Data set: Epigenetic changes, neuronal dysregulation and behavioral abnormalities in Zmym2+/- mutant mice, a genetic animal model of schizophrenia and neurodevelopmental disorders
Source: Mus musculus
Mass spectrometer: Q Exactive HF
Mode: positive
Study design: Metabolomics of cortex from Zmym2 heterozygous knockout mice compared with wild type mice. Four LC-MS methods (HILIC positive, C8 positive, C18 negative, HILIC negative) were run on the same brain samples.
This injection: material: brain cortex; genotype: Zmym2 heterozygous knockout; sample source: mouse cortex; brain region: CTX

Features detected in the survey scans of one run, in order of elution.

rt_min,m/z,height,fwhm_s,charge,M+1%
0.42,148.061,1.9e6,2,1,10
0.42,176.055,3.7e5,1,-,-
0.42,158.027,3.1e6,2,1,6
0.42,182.985,2.3e6,1,1,4
0.42,147.077,1.5e6,1,1,5
0.42,130.050,1.2e6,1,1,5
0.42,141.001,9.3e5,3,-,-
0.42,114.067,9.2e5,1,1,4
0.42,104.107,8.0e5,4,1,4
0.42,104.071,7.7e5,2,1,4
0.42,158.961,7.3e5,1,-,-
0.42,159.969,7.3e5,1,-,-
0.42,137.046,5.7e5,1,-,-
0.42,113.964,5.7e5,1,-,-
0.42,97.969,5.3e5,1,-,-
0.42,184.074,4.8e5,2,-,-
0.42,118.086,3.9e5,1,-,-
0.42,84.044,3.8e5,8,-,-
0.42,223.988,3.8e5,1,-,-
0.42,139.963,3.5e5,1,-,-
0.42,143.959,3.4e5,1,-,-
0.42,175.119,3.0e5,1,-,-
0.42,154.967,2.6e5,1,-,-
0.43,128.144,7.6e5,1,-,-
0.43,116.107,6.2e5,1,-,-
0.43,84.960,5.8e5,3,-,-
0.43,142.027,3.7e5,2,-,-
0.43,215.090,2.8e5,2,-,-
0.43,132.077,2.8e6,2,1,5
0.43,114.067,7.5e5,5,1,5
0.44,72.081,4.8e5,1,-,-
0.44,146.165,2.2e6,1,1,7
0.44,125.987,1.2e6,2,1,5
0.44,182.985,9.6e5,1,-,-
0.44,118.087,7.9e5,2,1,8
0.44,87.092,3.5e5,3,1,8
0.44,89.107,3.2e5,1,-,-
0.45,117.139,2.8e6,1,1,6
0.45,247.167,6.1e5,4,1,13
0.45,146.165,2.2e6,1,1,7
0.45,102.128,1.8e6,2,-,-
0.45,182.985,7.8e5,2,-,-
0.45,72.081,5.4e5,1,1,7
0.45,171.186,3.7e5,2,1,15
0.45,167.013,3.8e5,4,-,-
0.45,288.290,2.5e5,4,1,20
0.46,125.987,1.0e6,3,-,-
0.46,116.107,7.1e5,2,-,-
0.46,146.165,1.5e6,1,-,-
0.46,216.086,9.3e5,4,-,-
0.46,89.107,2.6e5,2,-,-
0.47,146.173,6.2e5,1,-,-
0.49,146.174,4.8e5,2,-,-
0.49,167.013,2.8e5,1,1,9
0.49,102.128,1.6e6,3,-,-
0.49,116.107,6.3e5,2,1,8
0.50,75.100,1.2e6,2,-,-
0.50,100.076,2.1e6,4,1,6
0.50,124.087,1.2e6,1,-,-
0.51,760.584,1.2e6,1,1,45
0.51,734.570,7.5e5,1,1,40
0.51,118.065,3.4e5,2,-,-
0.51,198.186,1.5e6,4,-,-
0.51,158.027,5.6e5,2,-,-
0.51,444.405,2.9e5,9,1,33
0.52,196.170,9.7e5,6,-,-
0.52,141.001,2.5e5,2,-,-
0.53,100.076,2.3e6,2,-,-
0.53,104.107,2.5e5,3,-,-
0.53,100.112,1.0e6,1,-,-
0.54,118.087,2.5e5,2,-,-
0.54,124.087,1.6e6,2,-,-
0.55,100.112,9.4e5,3,-,-
0.56,145.170,1.4e6,5,-,-
0.56,100.076,2.0e6,2,-,-
0.58,158.027,2.8e5,8,-,-
0.58,125.071,4.1e5,5,-,-
0.60,124.087,2.7e6,4,-,-
0.61,196.170,9.8e5,7,-,-
0.61,198.186,1.5e6,7,-,-
0.61,100.112,6.0e5,1,-,-
0.61,125.071,4.8e5,2,-,-
0.62,100.076,2.1e6,4,-,-
0.63,124.087,2.8e6,2,-,-
0.64,100.112,5.6e5,1,-,-
0.64,296.046,4.7e5,8,-,-
0.64,166.098,4.2e5,8,-,-
0.64,124.087,3.1e6,3,1,7
0.64,100.076,2.2e6,2,-,-
0.64,145.170,8.4e5,12,-,-
0.65,124.087,3.2e6,2,1,6
0.65,100.076,2.1e6,1,-,-
0.65,198.185,1.5e6,19,-,-
0.65,196.170,9.6e5,19,-,-
0.65,114.067,5.6e5,1,-,-
0.65,125.071,4.8e5,3,-,-
0.65,195.088,2.7e5,10,-,-
0.66,166.098,4.1e5,1,-,-
0.67,102.128,6.7e5,2,-,-
0.68,114.067,6.0e5,18,-,-
